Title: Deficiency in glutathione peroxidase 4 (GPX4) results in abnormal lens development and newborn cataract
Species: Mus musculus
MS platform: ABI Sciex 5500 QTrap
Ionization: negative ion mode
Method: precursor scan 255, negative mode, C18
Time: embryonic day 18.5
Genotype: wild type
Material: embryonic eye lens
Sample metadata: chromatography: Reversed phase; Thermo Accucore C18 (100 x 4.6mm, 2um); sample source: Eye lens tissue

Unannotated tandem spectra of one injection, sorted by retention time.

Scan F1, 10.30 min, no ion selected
{"masses": [804.7,778.5,765.4,759.0,745.8,717.1,709.2,626.6,551.5,531.0,461.7,424.4,418.9,386.2,358.9,345.2,334.9,301.2], "heights": [303,678,214,161,214,321,178,446,285,143,321,178,178,143,999,268,232,339]}

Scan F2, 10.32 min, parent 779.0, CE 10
{"masses": [778.9,758.9,738.8,698.9,678.9,658.9,634.8,614.9,582.9,554.9,534.9,533.0,514.9,504.9,484.9,418.9,361.1,355.0], "heights": [897,397,726,397,647,999,465,715,397,375,760,500,488,568,500,363,454,454]}

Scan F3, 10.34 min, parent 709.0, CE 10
{"masses": [708.9,688.9,668.9,649.0,628.9,544.9,526.9,524.9,521.0,504.9,474.9,472.9,458.9,435.0,383.0,353.1,255.3,254.2], "heights": [999,193,311,316,278,297,160,179,179,269,189,165,189,184,236,198,250,155]}

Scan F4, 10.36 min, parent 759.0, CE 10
{"masses": [758.9,738.9,698.9,680.9,676.8,619.0,610.8,595.1,592.9,575.0,554.9,534.9,532.9,530.9,514.9,495.0,429.0,391.0], "heights": [999,516,407,433,375,356,286,414,305,382,579,331,318,286,363,286,280,325]}

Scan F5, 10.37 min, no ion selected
{"masses": [892.8,807.0,764.0,745.7,720.0,644.9,596.0,516.2,424.3,406.8,398.3,384.0,379.0,362.9,359.1,342.0,339.5,334.9], "heights": [178,400,266,422,333,577,400,333,311,222,311,178,377,999,222,200,178,222]}

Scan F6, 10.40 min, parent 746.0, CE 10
{"masses": [745.9,725.8,705.8,700.3,685.8,665.8,645.9,625.9,565.9,541.9,521.9,517.9,515.9,513.9,492.0,478.0,476.0,281.2], "heights": [999,589,448,264,269,217,254,221,278,269,306,259,231,245,217,339,212,212]}

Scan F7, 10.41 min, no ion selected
{"masses": [858.0,791.7,778.4,691.1,677.0,645.0,466.6,443.5,415.0,406.6,399.3,387.8,381.0,362.3,358.5,339.8,323.2,314.2], "heights": [999,222,396,317,285,444,190,349,380,238,698,285,666,190,793,539,412,222]}

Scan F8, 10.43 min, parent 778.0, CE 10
{"masses": [778.1,737.9,718.5,594.0,533.9,524.0,500.9,488.1,480.2,465.1,463.9,460.9,459.8,390.0,376.0,367.0,315.1,255.2], "heights": [870,574,777,389,407,537,444,666,999,278,351,333,407,278,296,296,666,444]}

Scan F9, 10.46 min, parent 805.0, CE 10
{"masses": [804.8,784.8,764.9,744.9,724.9,645.0,621.0,611.0,600.8,592.8,578.9,554.9,516.9,494.9,477.0,475.0,429.0,396.9], "heights": [999,625,411,551,514,448,476,355,430,476,383,448,420,644,420,448,392,411]}

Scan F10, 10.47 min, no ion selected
{"masses": [805.4,778.9,563.6,531.6,507.0,492.5,480.0,469.3,429.5,418.9,408.0,406.2,383.9,377.3,359.0,355.6,339.1,322.4], "heights": [437,791,208,416,458,270,250,250,208,270,187,333,333,999,833,208,333,416]}

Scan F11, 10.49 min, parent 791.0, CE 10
{"masses": [790.8,642.9,615.0,606.9,590.9,586.9,560.9,546.9,536.9,527.0,521.0,498.9,455.1,454.0,428.0,382.7,345.0,331.0], "heights": [999,428,571,469,530,489,530,510,550,632,428,550,673,734,489,612,428,408]}

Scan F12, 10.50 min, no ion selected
{"masses": [805.2,779.0,718.8,579.1,531.7,478.0,470.0,448.0,425.0,418.7,404.9,378.8,373.4,358.0,340.0,322.6,302.9], "heights": [237,999,41,62,82,124,82,82,82,124,124,72,62,598,134,124,206]}

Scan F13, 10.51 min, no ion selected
{"masses": [804.4,778.6,730.7,719.4,630.7,595.4,520.6,486.6,464.8,446.6,425.3,420.0,405.3,399.7,380.1,359.0,339.1,322.5], "heights": [202,119,321,250,166,143,71,71,59,262,83,333,238,166,214,999,238,333]}

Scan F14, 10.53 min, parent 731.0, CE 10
{"masses": [731.1,730.8,710.9,670.9,650.9,630.9,627.0,590.9,548.9,546.9,544.9,526.9,506.9,466.9,437.0,420.9,399.0,382.9], "heights": [847,645,999,417,557,594,506,417,557,835,430,822,948,797,594,468,658,455]}

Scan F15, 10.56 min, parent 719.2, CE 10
{"masses": [718.9,678.8,658.9,618.8,598.8,595.0,578.9,574.9,554.9,538.9,514.9,486.9,472.8,446.9,420.9,405.0,359.0,349.0], "heights": [999,271,318,271,299,182,215,219,187,261,504,182,191,196,215,210,229,177]}

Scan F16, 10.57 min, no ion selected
{"masses": [949.0,936.6,805.1,778.3,744.0,716.0,678.2,584.2,552.6,488.1,418.5,390.9,368.4,358.9,343.8,339.6,322.9,302.6], "heights": [168,93,373,598,112,196,467,177,93,149,112,75,93,999,93,93,149,168]}

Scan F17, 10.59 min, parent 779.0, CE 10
{"masses": [778.8,718.8,699.0,678.9,634.9,618.9,574.9,554.9,535.0,529.0,524.9,514.9,494.9,475.0,466.0,447.0,355.0,255.3], "heights": [999,445,400,500,436,309,400,327,300,354,309,418,336,772,390,318,363,472]}

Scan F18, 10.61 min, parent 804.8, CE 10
{"masses": [804.8,784.9,744.4,724.9,704.8,660.8,644.9,580.9,564.9,540.8,522.9,506.2,495.0,412.9,396.9,387.0,281.2,255.2], "heights": [584,337,999,714,791,571,363,428,389,545,519,324,480,311,311,285,726,506]}

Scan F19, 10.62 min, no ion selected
{"masses": [805.9,778.8,718.3,514.5,469.0,427.2,409.0,405.9,401.6,389.8,384.6,378.2,367.6,363.3,358.8,341.7,338.7,319.1], "heights": [593,219,593,62,624,125,125,219,281,219,562,562,312,187,687,437,999,375]}

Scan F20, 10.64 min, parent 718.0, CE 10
{"masses": [717.9,697.9,677.9,657.9,637.9,577.9,554.0,553.1,493.9,477.9,423.9,398.9,389.9,380.9,372.0,364.0,342.9,338.9], "heights": [784,422,999,612,362,224,465,267,284,224,284,224,241,233,207,310,233,233]}

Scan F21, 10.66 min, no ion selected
{"masses": [806.8,778.6,772.0,719.0,637.2,578.4,500.0,495.0,455.8,445.0,419.1,406.2,381.1,358.8,338.1,320.0,314.8,302.4], "heights": [166,999,190,571,238,904,190,190,238,214,285,357,285,619,333,380,190,309]}

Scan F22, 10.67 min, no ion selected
{"masses": [825.4,805.4,778.5,749.4,702.8,623.8,591.1,534.0,464.4,427.2,406.0,386.8,378.5,359.2,339.5,322.2,315.0,302.4], "heights": [164,262,999,164,246,246,328,393,164,246,131,82,115,917,262,262,246,164]}

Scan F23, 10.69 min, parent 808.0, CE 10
{"masses": [807.9,727.9,707.9,688.0,680.1,667.9,603.8,602.0,583.8,533.0,497.9,472.9,450.9,409.2,391.1,384.0,298.0,255.3], "heights": [701,617,914,638,893,617,829,808,744,680,829,999,595,808,744,574,595,553]}

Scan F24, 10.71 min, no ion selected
{"masses": [805.6,778.3,770.4,719.4,684.8,675.4,658.4,554.2,529.8,514.1,439.0,422.3,401.3,378.0,359.2,344.0,340.8,321.7], "heights": [166,916,500,888,416,166,278,666,833,666,416,250,389,222,999,55,805,694]}

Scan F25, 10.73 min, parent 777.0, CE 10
{"masses": [776.9,756.8,716.9,676.9,653.0,633.0,592.9,572.9,552.9,513.0,503.0,470.9,461.0,450.9,442.9,321.0,311.1,305.0], "heights": [949,337,562,462,999,337,462,325,362,350,674,524,612,362,774,362,312,450]}

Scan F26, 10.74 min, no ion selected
{"masses": [806.0,779.1,720.3,710.5,701.6,536.5,516.0,491.2,468.2,461.2,452.6,442.3,399.2,384.0,365.6,339.2,322.1,302.9], "heights": [156,421,421,31,281,999,62,125,156,62,109,125,578,187,312,156,234,125]}

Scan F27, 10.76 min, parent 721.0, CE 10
{"masses": [720.8,700.8,660.9,640.9,621.0,600.9,576.9,572.8,556.9,554.8,536.9,517.0,496.9,456.9,370.9,360.0,351.0,323.0], "heights": [776,999,764,635,376,576,846,388,447,376,447,646,681,905,435,388,388,376]}

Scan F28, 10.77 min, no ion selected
{"masses": [806.8,777.6,770.2,722.4,712.0,703.4,552.7,532.4,433.2,405.9,399.1,395.2,384.4,378.8,372.4,367.0,358.5,320.9], "heights": [361,694,333,999,416,278,416,139,777,527,389,222,278,139,278,583,222,389]}

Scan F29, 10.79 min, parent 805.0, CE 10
{"masses": [804.9,786.8,744.8,704.8,660.9,658.9,638.9,620.9,618.9,600.9,580.8,560.9,483.0,473.0,418.9,408.9,321.0,299.0], "heights": [999,494,865,536,381,536,463,577,391,834,381,536,371,484,433,371,453,412]}

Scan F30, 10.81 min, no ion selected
{"masses": [805.1,779.1,743.9,722.9,626.8,602.0,585.0,463.0,427.8,418.8,407.3,399.2,390.7,379.7,360.4,342.6,339.0,322.9], "heights": [999,971,777,527,222,222,333,666,721,555,666,611,222,389,416,333,500,333]}

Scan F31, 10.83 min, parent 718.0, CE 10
{"masses": [717.9,699.9,697.8,677.8,657.9,637.9,617.9,593.9,590.0,549.9,533.9,494.0,471.9,468.0,463.0,398.0,319.0,312.3], "heights": [999,216,305,262,316,345,205,158,140,140,280,133,137,205,140,140,147,162]}

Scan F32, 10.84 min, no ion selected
{"masses": [834.3,806.6,779.0,767.5,749.6,685.0,636.0,495.0,466.0,426.6,419.7,398.5,384.1,379.3,358.8,340.4,319.6,314.7], "heights": [233,333,999,89,111,133,133,100,89,588,155,111,233,78,178,289,111,133]}

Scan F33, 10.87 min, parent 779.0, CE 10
{"masses": [778.9,738.9,718.9,698.9,678.9,658.9,654.9,638.9,614.9,574.9,554.9,550.9,534.9,514.9,467.0,432.9,382.9,365.0], "heights": [999,220,264,299,260,277,277,185,286,519,409,198,202,273,233,379,216,286]}

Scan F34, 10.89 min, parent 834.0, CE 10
{"masses": [834.3,813.8,753.9,693.8,671.8,615.9,605.9,573.8,564.0,524.2,506.4,456.0,438.0,366.9,327.3,311.3,255.2,113.1], "heights": [999,448,343,416,281,219,291,219,406,323,416,219,219,229,333,219,302,208]}

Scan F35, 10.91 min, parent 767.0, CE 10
{"masses": [766.9,746.8,666.9,646.9,642.9,622.9,560.9,522.9,502.9,498.8,491.0,483.0,479.0,462.9,426.9,422.9,402.9,357.1], "heights": [999,438,340,255,248,287,235,307,431,327,268,313,255,255,222,235,242,307]}

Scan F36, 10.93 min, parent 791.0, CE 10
{"masses": [790.8,770.8,690.9,670.8,625.0,606.9,586.8,584.9,576.9,546.9,526.9,522.9,506.9,477.0,440.9,438.9,342.9,315.0], "heights": [999,687,394,412,440,422,495,385,367,394,385,412,477,348,358,513,477,477]}

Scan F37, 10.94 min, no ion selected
{"masses": [806.1,780.8,747.0,724.5,689.8,662.9,618.8,532.8,499.2,474.2,451.0,431.3,428.5,404.0,381.0,368.8,358.9,342.7], "heights": [137,158,95,126,294,263,84,137,137,252,95,189,221,84,463,179,999,147]}

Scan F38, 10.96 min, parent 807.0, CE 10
{"masses": [807.0,786.9,767.0,638.9,582.9,562.9,522.9,510.9,490.9,489.0,451.0,429.0,409.2,393.0,373.0,362.9,299.0,283.3], "heights": [999,589,589,464,874,518,856,357,392,410,392,803,678,375,375,392,392,571]}

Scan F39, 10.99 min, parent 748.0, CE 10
{"masses": [748.1,747.8,728.0,708.0,688.3,608.0,601.9,567.0,537.8,478.2,452.2,443.9,391.0,342.9,255.2,253.6,253.2,227.2], "heights": [62,58,62,120,999,178,67,80,71,391,226,67,89,80,133,53,466,755]}

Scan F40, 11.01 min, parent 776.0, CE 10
{"masses": [776.3,775.9,716.4,650.2,611.9,596.0,550.0,532.9,496.0,492.0,479.3,441.9,428.9,418.9,312.1,254.2,253.2,227.2], "heights": [468,999,276,255,298,319,319,191,170,446,170,255,170,255,319,213,298,510]}

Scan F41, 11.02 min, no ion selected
{"masses": [790.8,779.1,774.6,748.2,717.5,551.4,509.2,504.4,463.8,419.2,410.0,407.9,399.1,379.1,359.1,339.0,322.0,304.6], "heights": [402,236,83,375,166,166,139,97,416,250,166,194,361,194,375,319,999,83]}

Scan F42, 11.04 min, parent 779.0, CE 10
{"masses": [778.9,758.8,738.8,718.8,678.9,638.9,618.9,615.0,594.9,574.9,554.9,502.9,489.0,453.0,448.9,422.9,323.0,255.2], "heights": [999,392,546,553,338,423,423,369,407,461,584,361,338,423,323,338,630,353]}

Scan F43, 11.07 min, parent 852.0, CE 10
{"masses": [851.9,831.8,811.9,791.9,731.9,727.8,667.9,627.9,607.9,584.0,559.9,547.9,540.0,475.9,472.9,339.0,304.2,303.3], "heights": [999,858,543,640,380,402,391,576,369,391,586,380,380,456,500,391,434,673]}

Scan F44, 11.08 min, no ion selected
{"masses": [806.1,777.1,749.5,720.4,581.0,493.2,458.0,426.8,417.4,405.1,387.3,359.4,355.0,339.7,334.9,322.7,313.2,302.4], "heights": [717,717,239,369,391,217,261,217,391,999,261,782,326,174,391,261,174,239]}

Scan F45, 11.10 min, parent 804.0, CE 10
{"masses": [803.9,783.9,744.4,717.9,705.8,619.9,599.9,580.0,515.9,510.9,503.8,479.9,395.1,375.2,348.8,323.1,255.2,112.9], "heights": [462,231,999,194,278,204,407,333,185,194,351,231,194,342,222,314,509,222]}

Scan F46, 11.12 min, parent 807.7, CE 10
{"masses": [807.8,767.8,747.9,720.3,667.9,603.9,555.0,543.9,518.0,516.8,509.0,494.9,493.9,475.9,410.1,409.1,312.0,256.2], "heights": [761,357,452,595,500,999,357,404,428,380,500,571,333,523,666,809,357,547]}

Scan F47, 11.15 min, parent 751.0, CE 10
{"masses": [750.8,730.8,710.8,690.9,650.9,630.9,626.9,624.9,622.9,610.8,586.9,566.9,546.9,528.9,506.9,486.9,482.9,341.0], "heights": [999,516,359,313,392,281,320,281,313,450,385,575,281,287,274,327,268,281]}

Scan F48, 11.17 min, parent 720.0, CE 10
{"masses": [719.9,679.9,631.8,619.9,579.9,554.0,515.9,511.9,495.9,492.0,476.0,424.1,401.1,367.0,363.0,341.0,330.0,303.1], "heights": [999,472,157,220,260,283,346,228,236,228,165,189,173,165,189,197,205,165]}

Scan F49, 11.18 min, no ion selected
{"masses": [779.2,761.1,749.4,745.3,717.0,690.0,598.0,538.5,531.0,491.8,434.8,422.0,414.8,404.6,380.9,367.2,359.2,320.9], "heights": [447,805,179,209,268,179,179,179,134,403,119,119,119,403,209,239,999,313]}

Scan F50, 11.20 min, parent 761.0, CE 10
{"masses": [760.9,715.5,700.8,660.8,640.9,600.8,597.0,576.9,556.9,536.9,532.9,516.9,476.9,468.9,430.9,426.9,389.0,352.9], "heights": [999,388,524,369,359,320,534,524,553,417,475,378,446,301,417,737,281,504]}

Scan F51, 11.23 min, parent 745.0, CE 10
{"masses": [744.9,724.9,704.9,685.5,664.8,624.8,604.8,584.8,581.0,560.8,558.9,545.0,540.9,496.9,477.0,465.0,460.9,411.0], "heights": [999,616,486,434,331,331,294,266,322,551,285,261,415,252,290,355,243,275]}

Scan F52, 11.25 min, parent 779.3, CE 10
{"masses": [758.9,738.9,719.6,719.3,658.9,614.9,594.9,534.9,476.9,475.0,473.0,450.9,397.0,391.0,378.3,357.0,353.0,255.2], "heights": [730,386,303,682,344,372,331,434,331,482,331,289,324,331,999,358,289,303]}

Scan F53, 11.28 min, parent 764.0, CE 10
{"masses": [764.3,763.8,744.0,663.9,643.9,604.0,599.9,597.9,563.5,538.0,503.9,495.9,402.9,381.0,360.9,339.0,303.2,300.1], "heights": [999,960,350,376,363,597,324,350,908,726,428,363,584,376,519,350,856,428]}

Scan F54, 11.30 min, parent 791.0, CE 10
{"masses": [790.8,730.8,710.8,690.9,670.9,630.8,586.8,566.9,562.9,546.9,530.0,497.0,486.9,483.0,436.0,428.9,352.9,305.0], "heights": [999,651,438,337,471,629,314,427,314,550,404,314,393,303,707,528,337,471]}

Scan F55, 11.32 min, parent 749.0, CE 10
{"masses": [748.9,728.8,708.8,689.4,689.0,668.8,648.8,608.9,605.0,584.9,558.9,524.9,504.9,455.0,444.9,414.9,397.0,317.0], "heights": [999,551,355,364,318,233,392,308,280,448,243,448,784,308,224,233,504,271]}

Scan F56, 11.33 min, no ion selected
{"masses": [827.4,801.2,780.4,774.8,763.7,746.0,721.0,686.1,497.0,475.8,439.7,419.2,404.8,399.6,386.3,380.6,358.9,302.6], "heights": [376,116,261,116,203,521,174,434,116,217,203,116,203,217,217,217,999,174]}

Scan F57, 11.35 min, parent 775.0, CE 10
{"masses": [774.8,715.4,694.9,674.9,614.9,590.9,570.9,550.8,546.8,535.0,525.9,510.9,468.9,429.3,402.9,392.9,311.0,253.2], "heights": [583,225,500,999,283,333,283,799,300,233,241,258,300,250,450,341,241,208]}

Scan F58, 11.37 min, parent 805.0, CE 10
{"masses": [804.8,784.8,744.9,640.9,620.9,616.9,600.9,560.9,540.9,532.8,500.9,463.0,459.8,450.9,419.0,395.0,375.0,331.0], "heights": [749,774,575,599,999,662,674,500,699,549,524,524,524,649,450,575,475,500]}

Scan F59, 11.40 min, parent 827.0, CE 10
{"masses": [826.8,806.9,786.9,766.9,746.9,706.8,641.0,602.9,582.9,574.8,562.9,544.9,526.9,502.8,409.1,361.1,325.0,305.2], "heights": [453,581,569,349,674,999,430,627,674,349,558,674,383,395,349,488,360,383]}

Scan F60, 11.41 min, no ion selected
{"masses": [836.9,749.2,734.2,717.7,593.0,531.7,454.0,419.8,406.5,393.6,379.6,371.2,359.1,351.5,342.2,320.4,315.0,303.2], "heights": [131,214,321,178,190,143,250,131,190,119,238,95,999,190,190,488,214,178]}
